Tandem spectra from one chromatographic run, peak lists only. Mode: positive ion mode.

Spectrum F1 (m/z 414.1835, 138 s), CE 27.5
{369.1252   39, 327.0785   100, 235.8501   17, 220.9345   25, 167.8489   15, 166.8444   16, 164.9209   42, 97.0088   43, 97.0054   34, 90.9773   54, 88.1129   19, 82.9456   41, 82.0973   16, 80.9486   38}

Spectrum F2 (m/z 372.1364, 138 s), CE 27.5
{365.8378   35, 327.0785   100, 289.0559   33, 279.1445   30, 251.0013   37, 174.9926   45, 147.1192   27, 98.9848   95, 97.0086   62, 97.0056   52, 90.9773   88, 68.0409   26}

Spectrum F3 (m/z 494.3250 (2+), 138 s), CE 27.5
{707.3668   2, 494.3248   22, 476.3152   10, 300.8952   10, 290.8672   18, 232.9081   17, 232.8975   3, 222.8797   7, 184.0737   100, 164.9209   12, 104.1076   75, 97.0086   4, 97.0056   3, 86.0971   7}

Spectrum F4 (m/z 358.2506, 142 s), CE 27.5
{331.2027   7, 259.7512   6, 253.1957   10, 232.9086   14, 222.8794   48, 215.0836   15, 209.0809   9, 191.0711   6, 164.9209   100, 159.0209   8, 149.0235   37, 97.0076   19, 91.0549   54, 90.9775   7}

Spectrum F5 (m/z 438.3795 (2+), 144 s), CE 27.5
{253.1288   7, 239.1493   100, 227.2008   45, 177.1125   16, 164.9210   26, 158.9644   10, 151.0967   7, 149.1174   9, 133.0863   94, 97.0063   16, 90.9772   9, 89.0604   61, 80.9486   6, 65.7066   74}

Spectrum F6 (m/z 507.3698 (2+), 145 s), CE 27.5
{598.6801   15, 371.1627   16, 328.9927   13, 306.8520   20, 251.5256   14, 199.7156   12, 177.1125   32, 164.9211   13, 133.0863   83, 97.0079   31, 95.0637   12, 89.0604   100, 87.0447   14, 71.0864   20}

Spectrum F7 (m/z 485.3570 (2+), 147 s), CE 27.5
{291.2327   20, 247.2061   9, 209.1177   8, 177.1126   34, 165.0915   16, 149.1176   14, 133.0862   100, 121.0653   15, 97.0060   17, 90.9772   9, 89.0604   84, 87.0446   13, 85.1018   19, 71.0863   31}

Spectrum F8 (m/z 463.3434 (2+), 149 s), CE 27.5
{299.0622   15, 177.1127   42, 164.9209   20, 149.1175   11, 133.0863   92, 102.0681   9, 97.0069   21, 90.9774   8, 89.0604   100, 87.0449   10, 85.1019   13, 71.0863   22, 66.3151   50, 66.3132   14}

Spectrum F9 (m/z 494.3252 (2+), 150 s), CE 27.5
{494.3252   21, 476.3154   11, 368.8221   5, 358.8552   5, 306.8522   6, 300.8958   16, 290.8671   23, 232.9085   32, 222.8795   17, 184.0738   100, 164.9208   12, 104.1075   87, 97.0090   5, 97.0058   5}

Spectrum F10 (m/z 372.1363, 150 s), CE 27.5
{327.0789   100, 251.0005   32, 174.9924   53, 167.1630   39, 98.9847   79, 97.0073   81, 90.9773   56}

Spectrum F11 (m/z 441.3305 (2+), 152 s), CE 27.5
{315.1805   16, 291.2323   14, 177.1125   23, 165.0911   25, 158.9644   30, 149.1178   13, 133.0863   97, 121.0653   33, 97.0067   12, 90.9773   42, 89.0604   100, 85.1019   31, 71.0864   35, 66.1313   30}

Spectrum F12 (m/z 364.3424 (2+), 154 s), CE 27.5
{306.8519   82, 252.0509   13, 196.1268   22, 195.1231   25, 164.9208   15, 151.0968   100, 133.0862   26, 107.0708   11, 97.0081   23, 90.9773   44, 89.0604   61, 82.9456   11, 65.8113   82, 57.0708   11}

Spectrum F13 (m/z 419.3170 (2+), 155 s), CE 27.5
{401.1760   29, 232.9086   13, 224.8764   16, 177.1127   33, 164.9211   22, 149.1172   15, 133.0863   83, 124.0811   13, 97.0064   36, 89.0603   100, 85.1020   17, 71.0862   18, 65.8215   58, 65.8195   60}

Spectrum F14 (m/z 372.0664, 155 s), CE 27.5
{369.0722   31, 336.2092   31, 327.0785   77, 250.9997   42, 218.0199   30, 177.9594   40, 174.9924   85, 173.1387   33, 121.0550   32, 117.9137   28, 107.9671   42, 98.9848   100, 97.0063   79, 90.9773   43}

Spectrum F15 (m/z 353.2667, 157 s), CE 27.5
{353.2668   66, 216.9232   12, 165.0910   4, 164.9207   14, 158.9643   41, 148.9356   7, 133.0864   5, 121.0652   4, 97.0090   7, 97.0058   8, 90.9773   100, 80.9486   80, 66.0457   10, 66.0437   26}

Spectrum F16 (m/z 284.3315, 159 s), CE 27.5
{284.3317   100, 229.0885   1, 164.9209   16, 147.9983   2, 133.0866   1, 110.1049   1, 97.0086   3, 97.0053   1, 90.9773   2, 89.0602   1, 80.9486   8, 62.9826   1, 60.0814   1, 58.0656   1}

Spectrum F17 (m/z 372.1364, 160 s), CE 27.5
{327.0789   98, 261.9245   27, 250.9999   31, 217.1232   26, 174.9926   85, 164.9209   29, 142.9392   26, 129.9259   28, 108.1189   24, 98.9848   72, 97.0066   58, 90.9773   100, 71.0864   29, 54.0117   27}

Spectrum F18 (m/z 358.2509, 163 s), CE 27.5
{348.1227   6, 341.0946   6, 232.9083   12, 222.8796   49, 215.0837   20, 191.0708   8, 164.9209   100, 159.0211   9, 149.0236   35, 97.0077   29, 91.0548   79, 90.9772   8, 72.0053   5, 50.0249   6}

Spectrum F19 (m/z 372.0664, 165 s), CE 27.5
{346.8687   21, 327.0788   37, 271.2964   26, 215.0163   23, 181.1731   20, 174.9928   30, 107.9672   21, 98.9848   69, 97.0071   100, 90.9773   50, 89.0991   20, 82.9455   36, 80.1052   23, 53.9093   22}

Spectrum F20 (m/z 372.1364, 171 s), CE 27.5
{336.0933   26, 327.0779   62, 299.1371   28, 251.0005   34, 174.9926   100, 107.9674   24, 98.9848   76, 97.0068   64, 90.9773   68, 80.9484   42, 64.9170   23, 58.9125   26, 56.0285   24, 53.9623   23}

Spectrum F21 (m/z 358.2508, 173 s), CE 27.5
{338.9217   5, 275.1409   11, 271.1464   7, 244.9809   7, 232.9086   18, 222.8795   63, 215.0831   14, 185.2077   6, 164.9208   100, 159.0210   8, 149.0237   47, 97.0085   22, 91.0549   64, 88.0983   6}

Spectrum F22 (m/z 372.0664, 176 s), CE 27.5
{355.1090   20, 327.0786   50, 302.0045   20, 232.1126   19, 205.9213   18, 186.8113   17, 174.9925   43, 164.9214   24, 162.0891   18, 139.1191   19, 113.8953   17, 98.9847   57, 97.0080   100, 82.9548   17}

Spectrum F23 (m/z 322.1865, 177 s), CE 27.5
{233.8161   51, 187.0968   100, 180.8949   45, 161.9231   46, 157.0499   72, 130.9613   41, 108.0117   50, 107.9674   44, 97.0091   80, 97.0061   76, 89.0604   69, 76.0009   36}

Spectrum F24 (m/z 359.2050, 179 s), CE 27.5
{244.0217   3, 232.9081   19, 222.8794   68, 178.1322   4, 164.9209   100, 149.0235   4, 101.8711   3, 98.0409   3, 97.0067   8, 96.9224   7, 93.0888   3, 92.0583   4, 91.0548   8}

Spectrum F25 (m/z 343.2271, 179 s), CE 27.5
{343.2272   100, 306.8517   4, 287.1410   5, 259.1099   4, 240.2330   5, 203.0474   4, 175.0162   3, 164.9208   7, 157.0136   14, 139.0029   7, 97.0070   9, 90.9772   12, 80.9486   33, 65.9681   26}

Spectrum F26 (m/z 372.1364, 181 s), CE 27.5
{327.0782   60, 300.8647   31, 283.2637   94, 229.8936   23, 222.2345   24, 174.9924   59, 164.9205   24, 142.0860   25, 106.1338   24, 98.9848   99, 97.0085   100, 90.9772   78, 88.8624   26, 80.9285   23}

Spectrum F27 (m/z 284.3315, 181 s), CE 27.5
{284.3317   100, 164.9209   48, 160.9767   3, 148.9351   1, 147.9987   8, 133.0863   2, 126.1282   1, 125.1337   2, 123.1173   2, 97.0072   5, 90.9773   10, 80.9486   23, 62.9164   1}

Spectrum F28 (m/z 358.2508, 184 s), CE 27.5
{275.1401   11, 232.9084   18, 222.8795   51, 215.0836   22, 191.0713   7, 164.9209   100, 149.0238   36, 112.9382   5, 98.1142   5, 97.0065   16, 96.9225   9, 91.0549   55, 52.9561   5, 50.9402   4}

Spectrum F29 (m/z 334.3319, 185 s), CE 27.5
{215.1280   49, 178.8904   33, 165.1229   37, 164.9210   77, 117.8386   39, 97.0654   56, 97.0066   100, 89.0603   56, 85.1019   36, 82.9456   91, 80.9486   98, 71.0864   86, 68.0129   32, 57.0708   77}

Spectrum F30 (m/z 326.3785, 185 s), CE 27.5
{326.3787   100, 313.2585   1, 309.2994   3, 307.1493   1, 289.0608   1, 235.0505   2, 233.0368   1, 174.9927   11, 164.9205   2, 159.0422   12, 117.0916   2, 98.9848   56, 97.0086   2, 59.0500   3}

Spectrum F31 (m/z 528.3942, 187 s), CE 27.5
{184.0738   100, 86.0971   4}

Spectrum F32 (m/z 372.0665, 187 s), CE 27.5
{352.1005   29, 327.0788   40, 302.2452   29, 299.1633   33, 283.2639   65, 268.9869   32, 251.9018   36, 251.0013   35, 174.9925   100, 98.9847   39, 97.0063   59, 90.9772   30, 82.9456   54, 62.0609   33}

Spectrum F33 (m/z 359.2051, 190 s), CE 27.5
{342.2152   5, 290.8671   4, 232.9084   11, 222.8796   69, 200.8831   3, 164.9209   100, 156.1773   3, 149.0235   4, 119.8826   3, 97.0074   12, 96.9225   5, 91.0549   4, 80.9487   7, 58.0280   3}

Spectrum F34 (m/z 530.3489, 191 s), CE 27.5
{185.0772   23, 184.0738   100, 133.1015   6, 86.0971   4}

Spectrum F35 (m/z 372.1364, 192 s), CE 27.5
{327.0787   54, 308.2993   22, 299.1652   26, 290.2280   23, 283.2642   29, 250.9997   31, 174.9925   76, 164.9211   30, 159.0424   32, 98.9848   54, 97.0089   61, 97.0055   62, 91.0580   24, 90.9773   100}

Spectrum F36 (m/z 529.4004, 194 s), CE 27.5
{184.0737   100, 104.1076   3, 86.0971   4}

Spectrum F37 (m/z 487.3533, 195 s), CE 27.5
{357.9597   2, 346.3338   100, 315.3396   3, 272.2965   5, 164.9208   3, 135.1174   3, 97.0088   5, 95.0861   3, 57.0343   3}

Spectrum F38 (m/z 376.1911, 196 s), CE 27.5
{376.1914   100, 325.3711   2, 323.3299   2, 279.1401   2, 262.2504   2, 222.8796   6, 201.8901   2, 164.9210   13, 142.0921   2, 97.0094   4, 97.0060   8, 68.0557   2, 65.0891   3, 57.0707   3}

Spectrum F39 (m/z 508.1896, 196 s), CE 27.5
{355.0695   48, 349.1877   32, 306.8529   37, 299.0624   70, 223.0639   54, 184.0736   47, 164.9212   36, 158.9645   76, 129.0745   26, 97.0070   100, 90.9773   59, 80.9487   34}

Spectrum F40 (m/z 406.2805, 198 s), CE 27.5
{360.3240   66, 324.7133   17, 299.1052   14, 255.2601   13, 222.8791   29, 185.0812   39, 164.9211   59, 135.0029   18, 97.0072   55, 82.9457   19, 81.0915   13, 80.9484   14, 66.0358   52, 66.0339   100}

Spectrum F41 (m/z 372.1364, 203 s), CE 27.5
{356.0700   20, 327.0785   72, 315.9737   19, 251.0013   22, 247.1952   19, 175.1552   21, 174.9926   43, 172.0315   22, 164.9210   24, 98.9848   66, 97.0082   100, 90.9774   83, 82.9456   18, 69.9607   20}

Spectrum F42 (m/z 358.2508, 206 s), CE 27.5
{330.7268   6, 275.1412   10, 232.9081   20, 222.8796   61, 215.0837   33, 209.0813   10, 164.9209   100, 149.0238   35, 107.8599   6, 107.1181   6, 97.0084   25, 97.0052   14, 91.0549   68}

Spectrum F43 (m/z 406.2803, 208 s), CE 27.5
{392.6820   13, 360.3239   51, 343.2163   9, 320.6935   9, 259.1550   10, 222.8793   12, 209.1115   9, 185.0813   40, 164.9209   47, 97.0063   34, 82.9456   14, 80.9486   10, 66.0481   100, 66.0466   14}

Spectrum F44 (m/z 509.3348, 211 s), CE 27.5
{509.3360   6, 466.3265   6, 466.2932   100, 448.2821   19, 431.0498   4, 346.3331   13, 323.6520   4, 164.9205   4, 158.9644   10, 120.9665   10, 97.0086   8, 97.0058   4, 90.9772   16, 70.0476   4}

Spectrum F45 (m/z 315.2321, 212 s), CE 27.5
{315.2324   100, 129.0550   1}

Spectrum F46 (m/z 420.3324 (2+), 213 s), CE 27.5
{301.1441   3, 294.8788   7, 226.9520   30, 216.9230   52, 207.1434   3, 171.1383   100, 158.9645   30, 147.9986   3, 97.0087   4, 97.0060   4, 90.9773   34, 80.9486   36, 66.3812   5, 66.3792   14}

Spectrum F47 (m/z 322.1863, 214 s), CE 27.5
{236.8521   28, 187.0971   100, 186.0298   35, 166.2152   28, 146.8542   30, 143.0702   35, 139.1650   34, 133.0864   34, 97.0071   98, 93.0838   27, 89.0603   54, 57.0708   31}

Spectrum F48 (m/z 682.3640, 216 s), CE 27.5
{637.3057   36, 581.2905   4, 581.2441   100, 525.1806   40, 506.5013   3, 393.0851   4, 300.8214   3, 226.9519   7, 216.9232   19, 97.0061   8, 90.9772   3, 80.9486   4, 66.0701   20, 66.0681   10}

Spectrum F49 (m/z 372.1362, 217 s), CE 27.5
{359.7088   31, 327.0789   98, 298.0629   28, 251.0003   68, 201.1116   25, 174.9925   58, 109.9011   28, 98.9848   94, 97.0068   100, 91.0580   34, 90.9773   94, 79.0804   29, 73.9276   27, 57.0354   25}

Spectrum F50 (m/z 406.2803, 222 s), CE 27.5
{360.3244   100, 256.2683   9, 222.8796   21, 185.0813   29, 164.9207   58, 123.1670   9, 97.0084   39, 82.9458   12, 80.9485   11, 72.0710   10, 71.0865   11}

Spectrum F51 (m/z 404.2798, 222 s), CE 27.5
{401.2707   13, 341.2112   45, 306.8525   21, 284.8706   20, 283.2630   20, 228.0007   14, 219.2524   15, 164.9207   100, 129.0186   13, 97.0086   29, 97.0057   28, 90.9773   38, 80.9486   39, 74.0547   13}

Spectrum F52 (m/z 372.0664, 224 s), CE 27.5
{327.0786   21, 268.0646   7, 176.9615   6, 174.9928   21, 107.9672   11, 98.9848   27, 97.0086   16, 97.0056   16, 96.1339   8, 90.9772   15, 65.8979   100, 65.0041   6}

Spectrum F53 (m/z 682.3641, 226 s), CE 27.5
{637.3049   38, 581.2447   100, 525.1818   27, 505.4165   13, 395.8077   13, 362.2352   13, 361.9382   13, 226.9517   30, 216.9231   61, 97.0084   36, 90.9773   19, 80.9485   24, 65.9376   81, 65.9357   68}

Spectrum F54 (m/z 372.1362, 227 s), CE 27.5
{327.0786   98, 309.0325   25, 286.0113   28, 264.8169   26, 174.9924   89, 107.9674   34, 98.9846   100, 97.0089   62, 97.0057   51, 93.1310   26, 90.9772   97, 82.9456   34, 68.9954   22, 64.9235   21}

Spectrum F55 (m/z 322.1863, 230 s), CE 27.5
{274.0300   28, 187.0969   100, 180.8949   55, 169.0936   28, 149.1895   26, 143.0708   60, 128.9539   29, 124.0428   27, 97.0087   92, 97.0053   53}

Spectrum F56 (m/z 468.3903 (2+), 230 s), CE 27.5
{677.1066   7, 283.1753   83, 239.1496   11, 216.9232   22, 177.1127   29, 149.1176   14, 133.0862   100, 128.9539   24, 97.0082   10, 90.9773   12, 89.0603   78, 80.9486   14, 66.3475   40, 66.3456   11}

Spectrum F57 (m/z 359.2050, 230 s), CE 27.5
{341.2117   100, 341.1906   3, 336.7863   2, 299.8318   2, 263.7088   2, 257.1534   5, 232.9083   13, 222.8795   37, 164.9209   62, 149.0236   4, 97.0073   7, 96.9223   4, 91.0548   3, 80.9485   3}

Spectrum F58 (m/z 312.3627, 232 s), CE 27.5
{312.3629   100, 191.0710   2, 164.9212   2, 159.0421   3, 155.0470   2, 149.0235   4, 107.9673   4, 98.9847   8, 97.0067   4, 91.0549   18, 90.9772   7, 73.0292   2, 65.9698   11, 65.9680   2}

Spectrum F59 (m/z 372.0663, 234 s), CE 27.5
{327.0779   18, 252.2215   10, 233.0749   8, 174.9926   25, 135.8473   9, 117.9409   10, 112.0505   10, 98.9848   25, 97.0065   36, 90.9773   19, 82.9456   10, 65.8997   14, 65.8978   100}

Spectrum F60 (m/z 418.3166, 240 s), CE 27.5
{328.7445   13, 224.8766   24, 222.8799   38, 214.0079   14, 195.9155   12, 164.9207   85, 106.9473   12, 97.0085   28, 97.0054   27, 90.9772   27, 80.9484   16, 66.0810   100, 66.0790   54}

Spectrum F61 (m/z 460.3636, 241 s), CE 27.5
{453.7311   4, 306.7576   3, 243.1753   6, 226.1479   4, 197.0726   4, 195.1384   10, 189.1991   4, 164.9204   4, 128.9539   5, 119.0858   6, 97.0075   20, 92.0145   4, 80.9486   7, 74.0972   100}

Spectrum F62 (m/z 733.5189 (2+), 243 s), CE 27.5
{357.3364   4, 327.2009   4, 221.1388   9, 177.1126   38, 175.0968   6, 164.9209   4, 161.1174   7, 155.0995   6, 134.0896   7, 133.0863   100, 131.0705   7, 124.0812   6, 117.0915   17, 102.0681   9}

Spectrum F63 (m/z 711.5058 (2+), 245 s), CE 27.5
{283.1758   5, 226.9521   5, 221.1385   10, 199.1259   8, 177.1124   46, 175.0968   7, 161.1175   5, 155.0992   7, 149.1175   5, 133.0862   100, 131.0706   8, 124.0808   5, 117.0914   15, 111.1173   5}

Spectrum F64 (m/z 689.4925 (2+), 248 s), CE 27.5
{283.1751   7, 221.1385   14, 199.1256   9, 177.1124   41, 175.0966   5, 155.0992   8, 149.1173   7, 133.0862   100, 131.0705   8, 124.0810   6, 117.0914   14, 102.0680   5, 97.1018   7, 97.0070   6}

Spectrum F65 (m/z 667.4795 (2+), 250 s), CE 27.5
{283.1758   5, 265.1650   4, 221.1387   12, 199.1254   9, 177.1125   46, 175.0970   4, 149.1176   10, 133.0863   100, 131.0706   10, 124.0809   7, 117.0915   19, 102.0679   5, 97.1017   6, 97.0073   7}

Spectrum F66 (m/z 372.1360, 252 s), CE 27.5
{327.0788   41, 251.0005   25, 228.2242   21, 189.2019   19, 174.9923   56, 164.9214   20, 158.9649   18, 158.8886   19, 124.9198   18, 107.9675   25, 98.9848   95, 97.0085   42, 97.0056   36, 90.9773   100}

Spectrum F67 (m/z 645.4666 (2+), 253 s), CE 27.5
{221.1386   12, 199.1258   8, 177.1124   42, 175.0968   5, 155.0990   8, 149.1176   14, 133.0862   100, 131.0707   5, 124.0810   8, 117.0914   12, 102.0681   5, 97.1018   8, 97.0072   6, 89.0604   97}

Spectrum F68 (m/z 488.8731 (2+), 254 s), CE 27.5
{832.9395   4, 782.0380   4, 352.8404   4, 334.5491   4, 294.8780   7, 279.2702   4, 232.9089   4, 226.9519   74, 216.9230   100, 158.9643   55, 97.0088   6, 97.0056   7, 90.9773   48, 80.9485   37}

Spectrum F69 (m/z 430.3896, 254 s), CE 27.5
{430.3898   23, 389.2095   13, 311.2948   100, 294.8792   5, 226.9518   64, 164.9207   4, 158.9644   100, 97.0082   3, 90.9773   84, 80.9486   6}

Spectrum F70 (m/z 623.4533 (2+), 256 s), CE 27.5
{283.1753   5, 221.1390   11, 199.1255   7, 177.1125   47, 149.1176   15, 133.0862   100, 131.0706   6, 124.0811   5, 117.0914   13, 111.1173   5, 97.1018   5, 97.0066   6, 89.0604   100, 87.0447   19}

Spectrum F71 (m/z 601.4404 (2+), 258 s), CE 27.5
{221.1386   10, 199.1254   5, 177.1124   37, 155.0993   6, 149.1174   10, 133.0862   88, 124.0809   6, 117.0915   13, 102.0680   9, 97.1017   7, 97.0077   5, 89.0603   100, 87.0447   17, 85.1018   15}

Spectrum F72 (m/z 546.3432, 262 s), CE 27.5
{511.3058   16, 455.2444   69, 297.1855   16, 285.1857   28, 229.1229   82, 226.9513   15, 216.9232   100, 173.0601   23, 158.9643   17, 146.9821   19, 97.0079   66, 90.9773   22, 80.9486   22, 57.0708   56}

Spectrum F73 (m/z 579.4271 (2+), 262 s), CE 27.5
{221.1389   7, 177.1125   37, 155.0993   7, 149.1176   9, 133.0863   90, 131.0706   5, 124.0810   7, 117.0915   12, 102.0681   6, 97.1017   7, 97.0059   5, 89.0604   100, 87.0448   16, 85.1019   17}

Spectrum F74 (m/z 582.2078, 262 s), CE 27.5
{355.0692   20, 345.7174   15, 308.9678   14, 292.0700   17, 269.0684   15, 258.9308   20, 176.8601   14, 165.1957   14, 140.1158   13, 110.9098   13, 105.0423   14, 97.0073   53, 66.0018   61, 65.9998   100}

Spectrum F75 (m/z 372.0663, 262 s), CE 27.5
{327.0783   70, 286.0099   54, 251.0017   30, 220.0317   35, 202.2143   30, 174.9925   86, 159.0419   41, 150.0099   32, 145.0324   38, 98.9848   77, 97.0073   100, 91.0579   67, 90.9773   50, 82.9457   39}

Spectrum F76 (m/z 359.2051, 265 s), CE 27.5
{341.2119   26, 290.8668   4, 232.9080   15, 222.8795   60, 213.2236   3, 164.9208   100, 150.0271   5, 149.0237   4, 97.0083   11, 96.9224   5, 92.0582   4, 91.0549   10, 65.9695   36, 57.0709   3}

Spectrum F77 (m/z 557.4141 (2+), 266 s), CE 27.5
{226.9519   7, 221.1385   11, 216.9232   10, 177.1125   36, 155.0995   7, 149.1176   16, 133.0862   100, 124.0810   7, 117.0914   12, 102.0681   9, 97.1018   7, 89.0604   98, 87.0447   16, 85.1019   13}

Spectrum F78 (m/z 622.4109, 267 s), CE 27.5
{582.0131   4, 531.3115   100, 531.2715   7, 483.4263   4, 475.2490   64, 455.8327   3, 419.1859   4, 290.8679   5, 199.1464   4, 184.0735   6, 97.0083   14, 97.0049   6, 59.0344   4, 57.0708   4}

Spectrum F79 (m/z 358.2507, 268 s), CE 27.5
{275.1400   10, 271.1469   7, 232.9082   18, 222.8795   57, 215.0839   27, 191.0707   6, 164.9208   100, 159.0206   8, 149.0236   33, 97.0091   11, 97.0058   12, 91.0549   61, 66.0234   13, 66.0215   47}

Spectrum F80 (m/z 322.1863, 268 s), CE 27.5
{284.8394   35, 258.9330   34, 201.0811   41, 187.0970   97, 180.8947   37, 157.0498   85, 145.1243   30, 143.0029   38, 142.9969   37, 109.1072   34, 97.0070   100, 89.0603   57}

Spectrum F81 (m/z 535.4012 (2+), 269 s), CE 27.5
{221.1385   7, 199.1257   9, 177.1125   37, 155.0994   5, 149.1176   12, 133.0863   90, 124.0811   8, 117.0915   9, 107.0709   7, 102.0682   6, 97.1019   6, 89.0604   100, 87.0447   12, 85.1019   16}

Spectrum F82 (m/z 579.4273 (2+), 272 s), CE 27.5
{375.1911   10, 290.8670   14, 232.9087   10, 221.1387   18, 177.1129   30, 149.1174   10, 133.0863   84, 117.0915   13, 113.3239   8, 97.1015   9, 97.0059   17, 89.0604   100, 87.0447   17, 85.1018   20}

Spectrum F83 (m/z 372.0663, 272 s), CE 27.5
{338.1764   22, 327.0787   59, 285.0111   28, 251.0003   27, 174.9928   51, 169.8201   23, 107.9675   25, 98.9847   74, 97.0064   100, 90.9772   35, 87.8624   19, 86.8644   22}

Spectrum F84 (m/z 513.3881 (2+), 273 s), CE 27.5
{221.1387   8, 199.1257   7, 177.1125   37, 149.1176   12, 133.0862   93, 124.0810   8, 117.0915   6, 102.0681   9, 89.0604   100, 87.0448   13, 85.1019   18, 80.0552   7, 73.0655   6, 71.0863   17}

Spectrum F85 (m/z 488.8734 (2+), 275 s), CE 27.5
{421.0308   5, 294.8787   8, 232.9076   5, 226.9518   98, 224.8774   4, 216.9230   100, 158.9644   64, 149.3861   4, 148.9351   4, 112.1864   4, 107.3676   4, 97.0081   12, 90.9773   46, 80.9485   40}

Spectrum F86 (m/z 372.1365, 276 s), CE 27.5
{327.0789   36, 271.0603   14, 240.7610   12, 174.9927   38, 159.0421   17, 158.9645   13, 107.9671   24, 98.9848   45, 97.0092   20, 97.0062   33, 91.0579   26, 90.9773   30, 66.0504   25, 66.0484   100}

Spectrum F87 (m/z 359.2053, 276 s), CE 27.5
{341.2120   30, 335.8794   4, 292.8853   4, 232.9081   17, 222.8794   66, 215.0833   4, 209.1486   4, 164.9208   100, 97.0088   4, 97.0062   6, 96.9222   5, 91.0548   7, 80.9486   5, 74.0904   3}

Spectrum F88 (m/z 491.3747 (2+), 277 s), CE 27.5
{221.1387   9, 199.1258   7, 177.1124   40, 149.1175   15, 133.0862   82, 124.0810   5, 107.0708   6, 102.0680   6, 89.0604   100, 87.0447   14, 85.1019   15, 80.0551   5, 73.0656   6, 71.0863   24}

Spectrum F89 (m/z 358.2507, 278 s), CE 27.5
{341.3176   6, 275.1416   11, 232.9086   17, 222.8796   66, 215.0835   38, 209.0814   10, 191.0702   7, 164.9208   100, 159.0210   9, 149.0236   34, 97.0092   15, 97.0056   14, 96.9224   6, 91.0549   69}

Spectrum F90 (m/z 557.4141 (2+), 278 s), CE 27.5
{227.9557   8, 226.9519   39, 221.1385   8, 216.9231   40, 199.1257   10, 177.1125   35, 158.9644   22, 133.0863   79, 97.0067   20, 90.9773   16, 89.0603   100, 87.0448   12, 85.1019   13, 80.9486   12}

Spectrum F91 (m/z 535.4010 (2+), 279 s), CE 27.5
{583.6714   7, 221.1382   14, 199.1256   12, 177.1128   32, 149.1175   11, 146.0942   8, 133.0862   83, 117.0911   7, 107.0707   9, 97.0077   19, 89.0603   100, 87.0446   15, 85.1018   18, 80.0550   9}

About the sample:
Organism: Homo sapiens
Acquired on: Thermo Q Exactive Orbitrap
Study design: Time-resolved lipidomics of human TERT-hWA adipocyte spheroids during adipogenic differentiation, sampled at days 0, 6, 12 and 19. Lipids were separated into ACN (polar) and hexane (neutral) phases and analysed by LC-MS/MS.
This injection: strain: TERT-hWA; extract: ACN phase; treatment: adipogenic differentiation cocktail; material: Adipocyte spheroids; time: day 0; method: ACN phase; reversed phase C18; positive mode
Study: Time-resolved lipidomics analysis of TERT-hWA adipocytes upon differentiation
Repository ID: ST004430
